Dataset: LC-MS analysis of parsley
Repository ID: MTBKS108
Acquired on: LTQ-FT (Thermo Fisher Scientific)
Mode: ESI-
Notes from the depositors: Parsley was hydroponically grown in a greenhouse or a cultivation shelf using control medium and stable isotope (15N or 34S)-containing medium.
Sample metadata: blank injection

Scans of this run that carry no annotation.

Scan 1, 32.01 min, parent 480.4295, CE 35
(176.9236 9)
(319.2271 10)
(360.0175 36)
(383.2242 10)
(391.8659 12)
(396.8737 25)
(408.0876 20)
(436.8857 18)
(443.9254 12)
(446.7592 100)
(462.0190 10)
(471.4857 26)

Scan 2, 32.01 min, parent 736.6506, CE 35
(668.2679 31)
(684.6716 48)
(689.7637 15)
(690.6732 12)
(692.0928 20)
(713.2709 18)
(718.9855 24)
(722.9181 12)
(727.8782 100)

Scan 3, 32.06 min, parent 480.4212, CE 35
(387.2186 77)
(391.2063 21)
(405.8040 100)
(406.9277 72)
(434.9730 36)
(435.9433 40)
(436.9417 27)
(442.8700 40)
(443.9120 42)
(454.1606 70)
(461.9651 88)
(463.1159 42)

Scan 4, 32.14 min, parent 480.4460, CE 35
(333.2904 12)
(391.0894 100)
(394.1507 42)
(398.0258 46)
(412.9991 37)
(420.3985 15)
(434.0765 49)
(435.4037 35)
(436.8814 26)
(452.6662 29)
(457.2132 19)
(461.8971 24)

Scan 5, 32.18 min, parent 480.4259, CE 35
(333.0483 83)
(347.3256 17)
(348.2869 21)
(391.7825 17)
(396.1785 32)
(402.4700 32)
(412.8055 34)
(418.0122 34)
(426.9319 42)
(429.7023 34)
(434.0371 100)
(435.8965 70)
(444.4842 44)
(461.1432 20)
(461.8975 45)
(470.9392 71)

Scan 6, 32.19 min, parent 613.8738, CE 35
(521.5714 17)
(525.4753 9)
(539.6081 30)
(545.5884 40)
(590.2845 18)
(593.2126 18)
(594.9136 9)
(595.9775 17)
(605.1763 100)

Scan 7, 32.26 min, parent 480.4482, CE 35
(173.0957 24)
(281.2661 6)
(364.8388 7)
(409.0124 25)
(416.0485 14)
(433.7563 20)
(435.0179 24)
(436.2189 6)
(437.2098 28)
(438.3354 11)
(457.1318 11)
(457.8524 77)
(461.9546 100)
(463.2098 5)
(470.9423 8)

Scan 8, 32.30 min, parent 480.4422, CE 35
(144.9921 29)
(239.9408 19)
(334.6876 28)
(411.7576 33)
(419.0713 64)
(433.8853 57)
(434.6717 81)
(439.7640 30)
(442.4182 83)
(443.3592 30)
(460.0815 43)
(462.0761 100)

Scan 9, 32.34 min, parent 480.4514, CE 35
(276.1255 35)
(337.0226 18)
(387.9821 19)
(390.0321 41)
(390.9358 18)
(392.0672 19)
(433.6559 100)
(435.0527 37)
(435.9288 33)
(437.1464 14)
(461.9214 60)
(463.0175 30)
(471.4010 54)

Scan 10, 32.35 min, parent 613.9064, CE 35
(279.1639 32)
(338.9664 45)
(354.8956 25)
(414.3792 45)
(523.8983 35)
(528.1799 67)
(546.9109 41)
(549.4788 95)
(552.0204 25)
(567.9442 100)
(570.5181 43)
(577.2864 73)
(588.7492 48)
(591.4974 23)
(595.7036 94)

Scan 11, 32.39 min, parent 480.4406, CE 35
(336.0435 53)
(351.9903 50)
(390.3907 41)
(394.9791 83)
(400.0294 93)
(407.7805 33)
(435.1358 94)
(435.7475 56)
(437.2605 45)
(462.0652 100)
(462.7616 70)
(471.8825 33)

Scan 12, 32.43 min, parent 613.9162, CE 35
(421.4040 70)
(519.9764 42)
(529.9145 27)
(546.0145 44)
(555.4198 33)
(557.3140 23)
(567.8492 57)
(569.8721 28)
(582.3784 22)
(585.9764 100)
(595.4568 19)
(596.9160 33)

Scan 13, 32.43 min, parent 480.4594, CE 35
(367.1611 17)
(406.2520 9)
(407.9741 30)
(412.0848 34)
(413.0474 35)
(429.0843 32)
(434.2455 73)
(435.5348 26)
(436.6679 14)
(443.6605 30)
(461.8273 100)
(462.4435 35)
(463.2739 24)
(471.2307 32)

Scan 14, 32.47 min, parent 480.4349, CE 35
(332.8431 9)
(388.9925 14)
(391.8893 18)
(418.0003 33)
(418.9362 36)
(434.6729 100)
(436.8974 21)
(457.4486 34)
(461.9049 49)
(462.8873 74)
(465.9340 23)
(471.4300 48)

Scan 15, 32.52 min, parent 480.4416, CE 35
(419.0735 18)
(433.7630 18)
(434.9986 34)
(436.7212 73)
(448.0574 20)
(461.9539 100)
(463.1235 26)
(470.7951 17)

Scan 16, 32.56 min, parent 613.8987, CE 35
(216.0762 39)
(311.0047 47)
(410.4583 63)
(509.1273 44)
(590.8061 65)
(595.2231 37)
(598.6147 54)
(605.0282 100)

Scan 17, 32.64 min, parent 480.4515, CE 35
(190.9555 9)
(304.8879 11)
(314.3435 9)
(361.8326 13)
(396.6994 7)
(411.9779 27)
(419.2991 13)
(434.9964 19)
(436.0537 8)
(436.8081 9)
(446.4412 49)
(448.9209 36)
(460.0235 13)
(462.0496 100)
(472.2375 11)

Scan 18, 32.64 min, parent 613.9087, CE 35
(545.6745 38)
(567.4809 30)
(569.5012 18)
(587.4995 23)
(592.2951 49)
(595.6545 100)

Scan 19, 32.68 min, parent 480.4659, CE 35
(281.1343 58)
(282.0428 16)
(372.1163 100)
(398.9516 82)
(412.9335 100)
(419.1087 41)
(434.0894 75)
(435.6867 24)
(436.3842 26)
(441.7371 30)
(463.3002 31)
(466.1107 43)

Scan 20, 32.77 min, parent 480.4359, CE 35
(196.0638 13)
(267.0941 16)
(367.8196 34)
(406.2105 39)
(415.9742 50)
(419.4373 9)
(434.0463 29)
(436.4385 31)
(451.6569 11)
(461.8063 100)
(463.0436 45)
(464.9633 16)

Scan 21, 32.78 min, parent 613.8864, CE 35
(506.3994 31)
(523.8667 51)
(536.1454 32)
(545.8100 41)
(554.2014 100)
(568.2224 67)
(576.8512 58)
(591.6177 55)

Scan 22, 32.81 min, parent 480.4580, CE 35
(389.7330 11)
(406.0558 10)
(406.8409 20)
(425.1440 27)
(433.9404 18)
(435.7093 84)
(436.9799 20)
(438.8476 13)
(439.9063 25)
(443.3996 14)
(458.3598 19)
(461.9154 100)
(463.2186 69)

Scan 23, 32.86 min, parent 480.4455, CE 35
(344.0340 21)
(359.2999 16)
(362.1354 40)
(392.4781 17)
(412.0517 31)
(412.9431 28)
(423.9918 91)
(433.8953 25)
(436.3707 43)
(453.0377 10)
(457.9510 65)
(461.7866 93)
(462.8684 100)
(471.3924 17)

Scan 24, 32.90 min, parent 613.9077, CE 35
(266.0388 33)
(468.0655 49)
(493.3159 30)
(515.8947 18)
(539.7819 21)
(545.3846 100)
(567.4670 31)
(571.5691 16)
(582.1844 44)
(595.5883 18)

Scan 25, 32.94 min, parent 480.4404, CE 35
(386.0891 40)
(391.6766 20)
(392.4016 38)
(412.7284 18)
(419.3471 30)
(420.0142 15)
(433.7761 100)
(434.7024 18)
(435.7746 77)
(453.2690 24)
(460.2013 38)
(461.9702 96)
(462.6908 17)
(463.7932 50)
(467.1609 45)
(471.2248 20)

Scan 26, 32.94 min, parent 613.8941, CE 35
(467.6987 19)
(517.9095 13)
(523.8945 58)
(556.1974 9)
(567.9514 100)
(569.4641 22)
(570.5633 11)
(580.3432 49)
(596.4976 48)
(597.1044 14)
(604.3316 82)
(606.2886 48)

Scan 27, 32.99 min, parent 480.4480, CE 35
(203.1425 34)
(280.9781 19)
(343.8206 10)
(356.2527 16)
(379.0548 39)
(390.9708 16)
(419.1227 18)
(434.7203 100)
(435.9548 26)
(439.1310 30)
(451.9597 41)
(461.1729 11)
(462.0064 51)
(462.8542 50)
(470.4645 72)

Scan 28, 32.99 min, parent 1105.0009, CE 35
(1085.8257 100)

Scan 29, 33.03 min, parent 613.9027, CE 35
(463.2668 14)
(485.0906 66)
(550.6496 10)
(558.5701 28)
(562.8478 32)
(578.3177 100)
(596.1882 48)
(606.0693 15)

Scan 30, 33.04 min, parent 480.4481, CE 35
(224.1657 35)
(236.0003 21)
(250.8838 31)
(396.0102 17)
(406.8008 74)
(408.2461 100)
(457.2112 64)
(461.8665 61)

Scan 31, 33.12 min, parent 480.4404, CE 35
(228.9288 12)
(377.8779 7)
(386.0127 17)
(402.9094 15)
(406.9607 32)
(420.2834 28)
(430.0628 32)
(434.4025 100)
(436.0692 9)
(456.7271 15)
(457.3878 37)
(462.0250 64)
(471.8912 19)
(478.5702 16)

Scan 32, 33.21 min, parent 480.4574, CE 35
(263.8657 41)
(268.8503 20)
(281.0114 13)
(331.2811 47)
(339.9362 25)
(433.6660 34)
(435.2273 59)
(436.2323 33)
(436.9241 100)
(463.0312 57)
(466.0186 16)

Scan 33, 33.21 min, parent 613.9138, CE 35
(305.1678 11)
(454.0237 21)
(539.7531 37)
(565.4156 13)
(567.9031 100)
(571.3920 54)
(581.4890 65)
(595.4525 13)

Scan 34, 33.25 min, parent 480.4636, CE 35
(389.8424 14)
(412.1494 11)
(433.9160 65)
(434.9222 61)
(436.8581 19)
(440.1116 31)
(451.2872 15)
(456.9160 100)
(459.8793 17)
(463.2314 12)
(471.1240 70)

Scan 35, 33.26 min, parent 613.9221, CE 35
(483.9385 16)
(555.2719 69)
(567.5748 24)
(569.8508 30)
(578.3732 100)
(590.1082 57)
(595.8909 77)
(596.7014 39)

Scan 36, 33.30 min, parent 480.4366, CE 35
(218.8434 41)
(330.2037 19)
(331.1226 39)
(344.2537 16)
(389.0411 20)
(390.1472 19)
(393.0049 66)
(399.4501 29)
(417.0643 42)
(419.0392 34)
(433.9721 100)
(434.7924 30)
(452.1431 70)
(462.0517 62)
(471.0580 15)

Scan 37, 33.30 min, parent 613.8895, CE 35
(523.6641 19)
(562.3126 51)
(567.6965 40)
(570.1992 100)
(582.3942 66)
(586.4435 36)
(588.0334 27)
(595.3723 46)
(604.0859 23)

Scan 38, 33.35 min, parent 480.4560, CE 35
(331.1322 29)
(380.8401 36)
(391.1850 34)
(407.1575 59)
(437.2014 66)
(441.2195 69)
(444.1892 31)
(452.9774 29)
(461.8779 53)
(463.2547 100)
(463.9320 29)
(471.8797 23)

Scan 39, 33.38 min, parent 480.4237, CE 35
(332.2363 9)
(389.9304 9)
(391.8688 37)
(406.0730 15)
(412.7531 41)
(419.0766 8)
(426.8888 20)
(434.0876 100)
(435.7387 37)
(436.8727 36)
(443.8401 16)
(456.8756 23)
(461.8889 33)

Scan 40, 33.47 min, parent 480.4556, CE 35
(326.0555 22)
(331.0999 30)
(363.8547 47)
(383.2206 14)
(384.0872 10)
(392.3518 14)
(418.8151 18)
(421.8754 20)
(433.9792 74)
(435.0445 100)
(436.9809 56)
(462.8657 25)
(470.8843 27)

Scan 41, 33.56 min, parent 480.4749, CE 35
(198.9714 11)
(388.2241 12)
(407.1724 22)
(433.9588 100)
(435.7577 38)
(449.8867 24)
(457.8802 24)
(461.8040 14)
(465.8443 13)

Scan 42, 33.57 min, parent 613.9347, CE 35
(245.1368 45)
(567.7144 100)
(569.2717 48)
(590.4163 48)
(599.7201 91)

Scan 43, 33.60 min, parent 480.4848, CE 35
(235.2285 10)
(271.2081 42)
(343.9702 17)
(383.8216 64)
(391.1303 23)
(392.9028 20)
(430.7776 100)
(434.2325 78)
(458.2263 17)
(461.8912 16)
(463.3766 24)
(464.8800 51)
(471.9650 29)

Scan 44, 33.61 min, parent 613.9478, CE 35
(477.5753 24)
(481.4353 47)
(507.9921 77)
(517.8003 63)
(529.2423 34)
(546.0453 26)
(567.8565 79)
(568.7543 100)
(569.6323 71)
(570.2823 26)
(582.1343 44)
(584.6990 32)
(596.5506 83)

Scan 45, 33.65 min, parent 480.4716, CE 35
(303.2010 70)
(333.7646 17)
(356.1666 24)
(388.0987 51)
(411.8800 15)
(433.8106 95)
(434.7955 100)
(435.9919 28)
(436.9582 72)
(457.4722 97)
(462.1072 50)
(462.7279 17)
(465.9184 67)
(470.7509 40)

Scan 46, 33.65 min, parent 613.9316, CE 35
(356.9944 36)
(372.0046 11)
(422.8747 10)
(483.7537 15)
(522.4828 21)
(545.8167 23)
(567.9549 27)
(581.7860 13)
(590.9898 16)
(596.1611 40)
(605.4850 100)

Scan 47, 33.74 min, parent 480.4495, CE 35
(390.7233 58)
(392.1598 26)
(401.2526 100)
(429.0583 65)
(434.4614 21)
(436.1673 26)
(460.1495 46)
(461.9243 70)
(470.8555 65)

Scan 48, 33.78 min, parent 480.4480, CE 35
(378.7638 31)
(418.1349 64)
(423.9184 36)
(433.7752 97)
(434.9197 39)
(435.8080 66)
(461.8968 74)
(462.7233 32)
(465.1039 31)
(472.0792 100)

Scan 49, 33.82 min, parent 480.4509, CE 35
(319.9377 18)
(332.2363 14)
(336.0867 33)
(351.1310 10)
(396.0152 32)
(432.0662 12)
(434.1138 100)
(437.3553 15)
(443.9896 12)
(461.9348 52)
(462.8838 11)
(466.0307 17)

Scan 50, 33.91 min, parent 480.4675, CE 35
(169.0565 17)
(334.7478 34)
(391.0816 19)
(396.1922 28)
(401.2441 28)
(405.7154 28)
(407.2734 23)
(411.7597 41)
(422.3073 76)
(433.5226 68)
(435.1172 89)
(436.0750 84)
(437.8092 16)
(442.6700 31)
(447.7682 100)
(457.3844 13)
(461.9380 29)
(472.3715 68)

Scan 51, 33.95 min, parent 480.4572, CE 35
(169.1346 32)
(304.2440 23)
(377.9934 63)
(389.9162 13)
(411.9392 15)
(427.8954 20)
(433.9989 100)
(434.9903 47)
(436.5246 14)
(443.9206 13)
(445.4395 81)
(447.1132 47)
(462.8849 53)
(470.2088 16)
(470.8383 39)

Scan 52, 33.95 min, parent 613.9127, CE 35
(218.9640 44)
(516.2310 19)
(549.8443 87)
(565.4575 27)
(567.6841 39)
(569.3704 58)
(591.0299 100)
(595.7231 49)

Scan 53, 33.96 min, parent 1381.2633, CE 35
(1218.9365 100)
(1332.1467 54)

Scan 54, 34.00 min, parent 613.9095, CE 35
(382.4332 51)
(479.8206 15)
(518.2404 87)
(545.5691 71)
(553.3184 32)
(566.0451 71)
(567.5833 27)
(570.7426 26)
(590.8835 89)
(594.8117 54)
(595.4796 100)
(596.3367 57)
(604.3080 23)
(607.2516 63)

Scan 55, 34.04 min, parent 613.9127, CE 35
(567.4468 100)
(577.5627 59)
(578.1968 24)
(581.4829 51)
(582.1252 35)
(595.5895 31)
(604.2232 72)

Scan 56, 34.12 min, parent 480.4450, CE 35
(370.2179 22)
(395.9739 39)
(434.2201 63)
(444.6887 39)
(449.7635 41)
(453.0332 100)
(462.3741 26)

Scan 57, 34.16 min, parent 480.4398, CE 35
(301.1869 28)
(321.0084 13)
(359.2563 33)
(379.0385 19)
(383.2384 25)
(390.0072 19)
(392.2190 20)
(411.9076 77)
(412.7289 37)
(422.7058 23)
(433.9300 16)
(434.8963 100)
(437.9568 38)
(457.1205 65)
(460.4491 28)
(462.9741 70)
(471.2939 46)

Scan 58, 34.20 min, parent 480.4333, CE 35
(328.8349 23)
(333.2885 33)
(348.8868 15)
(358.8845 13)
(391.9104 33)
(394.8549 23)
(398.1464 29)
(412.0914 14)
(416.9054 28)
(436.1992 23)
(436.9663 40)
(444.5102 22)
(448.8836 100)
(450.9244 92)
(452.8799 18)
(461.9636 87)
(463.0633 49)

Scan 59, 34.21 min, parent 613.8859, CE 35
(465.1703 58)
(525.7952 54)
(569.8604 100)
(571.8649 31)
(590.1088 57)
(595.7323 68)
(605.3073 54)

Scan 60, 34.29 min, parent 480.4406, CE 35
(281.2244 20)
(326.8026 16)
(348.3714 27)
(386.7959 45)
(389.9773 22)
(390.9656 29)
(412.0128 48)
(417.0061 20)
(418.0579 58)
(434.1394 100)
(435.2795 22)
(436.0787 73)
(437.0624 16)
(442.1812 27)
(457.3441 18)
(461.8764 29)
(462.6995 19)
(471.7694 56)

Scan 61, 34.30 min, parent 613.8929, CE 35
(325.1669 60)
(503.5042 29)
(545.9709 39)
(546.6345 19)
(550.0611 15)
(556.5087 23)
(558.4461 52)
(567.8443 29)
(595.7263 100)
(605.0184 84)

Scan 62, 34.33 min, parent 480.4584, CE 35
(237.2643 8)
(292.1230 28)
(390.7616 16)
(394.8719 36)
(397.0135 72)
(406.9068 9)
(411.9258 29)
(413.0756 30)
(418.2157 26)
(434.0195 84)
(435.7670 100)
(437.4481 12)
(450.9940 11)
(461.8865 54)
(463.3266 20)
(470.8986 52)

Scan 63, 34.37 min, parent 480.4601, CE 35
(253.0934 41)
(254.1684 33)
(336.9630 41)
(372.9969 35)
(379.3056 15)
(393.0594 24)
(400.7907 39)
(406.9342 31)
(433.7646 18)
(435.4473 19)
(436.2693 41)
(456.7623 38)
(457.9414 65)
(462.0967 100)
(462.8643 15)
(470.9968 13)

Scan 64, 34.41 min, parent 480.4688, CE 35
(135.0429 6)
(299.9263 6)
(309.1929 4)
(390.7678 7)
(418.1984 17)
(420.0548 23)
(431.9377 7)
(433.9171 100)
(436.2049 11)
(445.0507 12)
(452.2690 6)
(453.1459 10)
(462.0417 18)
(462.6811 18)
(465.6579 9)
(471.3805 15)

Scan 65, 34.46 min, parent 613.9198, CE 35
(508.2260 37)
(525.9229 20)
(549.5220 21)
(566.4465 28)
(569.8834 62)
(572.8717 28)
(577.9455 28)
(595.6843 100)
(603.1551 57)
(604.4211 40)

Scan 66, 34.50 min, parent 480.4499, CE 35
(312.9057 22)
(348.9719 26)
(365.2375 58)
(366.1437 10)
(406.7829 54)
(408.9571 10)
(411.9633 9)
(421.2157 100)
(433.7670 68)
(434.8633 20)
(435.8273 23)
(444.1384 11)
(456.8504 44)
(457.9339 20)
(462.0479 29)
(462.9403 74)

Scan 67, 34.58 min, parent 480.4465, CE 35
(260.0368 19)
(311.0133 14)
(331.3363 25)
(343.2535 93)
(389.1805 30)
(412.8896 73)
(419.8570 30)
(421.7068 27)
(426.8008 21)
(434.1884 69)
(435.0173 100)
(435.7145 46)
(436.8342 28)
(444.9988 36)
(450.5386 52)
(461.9745 47)
(462.7189 22)
(464.5219 69)

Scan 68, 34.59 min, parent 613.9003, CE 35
(487.7491 34)
(511.0625 28)
(538.3133 64)
(539.3616 25)
(541.1412 16)
(568.0601 8)
(570.6835 25)
(595.5027 100)
(599.8104 43)
(604.2444 70)
(605.6433 22)

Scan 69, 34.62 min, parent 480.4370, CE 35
(335.6536 66)
(348.7956 22)
(374.1626 13)
(394.0240 18)
(401.1013 8)
(429.2232 61)
(434.1019 22)
(436.1890 52)
(446.9359 15)
(457.8435 100)
(461.8126 29)

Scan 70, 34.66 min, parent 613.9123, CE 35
(299.2393 26)
(480.9047 41)
(524.0190 20)
(544.6808 48)
(552.1238 68)
(570.1786 100)
(577.8249 16)
(590.6771 74)
(596.3085 29)
(605.2940 45)

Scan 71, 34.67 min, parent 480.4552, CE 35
(389.9833 27)
(391.8324 42)
(408.0497 36)
(411.7672 25)
(419.0786 18)
(433.9255 100)
(434.9663 92)
(442.2505 33)
(446.0740 24)
(447.7897 25)
(452.9072 18)
(454.8387 24)
(460.9371 39)

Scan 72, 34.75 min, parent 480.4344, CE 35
(281.0242 31)
(391.0328 17)
(391.7013 11)
(404.7093 16)
(411.9826 22)
(433.7115 100)
(434.8350 65)
(436.9761 34)
(444.1896 51)
(447.9573 31)
(462.0961 54)

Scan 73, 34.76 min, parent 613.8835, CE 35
(461.9830 42)
(498.4301 13)
(499.9482 24)
(529.5513 27)
(549.6724 11)
(554.2637 19)
(555.9283 14)
(568.0458 25)
(569.6438 12)
(590.3846 100)
(595.2911 14)
(596.4029 15)
(599.5646 24)

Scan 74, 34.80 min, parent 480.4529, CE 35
(222.8489 24)
(417.2640 62)
(418.1365 23)
(433.8639 50)
(435.1768 91)
(435.8986 64)
(437.0307 100)
(439.4168 12)
(460.5619 61)
(461.2518 48)
(461.9404 81)
(463.4105 32)
(471.2919 74)
